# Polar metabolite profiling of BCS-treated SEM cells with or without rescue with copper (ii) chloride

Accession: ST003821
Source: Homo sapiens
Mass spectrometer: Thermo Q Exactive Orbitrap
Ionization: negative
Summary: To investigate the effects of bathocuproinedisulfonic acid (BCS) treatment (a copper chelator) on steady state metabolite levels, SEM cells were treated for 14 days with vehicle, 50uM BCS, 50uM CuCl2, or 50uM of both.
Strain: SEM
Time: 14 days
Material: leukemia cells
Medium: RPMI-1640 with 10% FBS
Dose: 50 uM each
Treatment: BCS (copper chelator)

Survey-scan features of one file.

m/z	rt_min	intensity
217.977	2.45	4.3e5
172.991	2.45	3.9e5
120.901	2.45	1.8e5
160.897	2.45	1.3e5
116.907	2.48	5.5e5
118.904	2.48	5.2e5
417.047	2.48	3.1e5
194.906	2.48	1.8e5
173.082	2.48	1.4e5
174.023	2.48	1.2e5
162.894	2.48	1.2e5
201.077	2.48	1.0e5
257.982	2.50	3.5e5
151.040	2.50	1.3e6
136.017	2.50	3.7e5
195.066	2.53	4.7e5
161.025	2.53	1.4e5
102.002	2.53	1.1e5
381.981	2.55	7.1e5
210.034	2.55	1.3e5
239.020	2.58	7.1e5
168.013	2.58	3.9e5
169.014	2.58	1.7e5
149.001	2.60	6.4e5
237.041	2.60	3.7e5
180.005	2.60	1.9e5
282.008	2.60	1.5e5
151.999	2.60	1.5e5
321.026	2.60	1.2e5
210.023	2.63	4.7e5
165.056	2.63	2.9e5
123.045	2.63	2.2e5
181.051	2.63	1.6e5
209.046	2.63	1.4e5
93.001	2.63	1.1e5
299.041	2.65	2.7e5
398.970	2.65	1.6e5
92.022	2.65	1.5e5
139.007	2.65	1.3e5
254.013	2.65	1.2e5
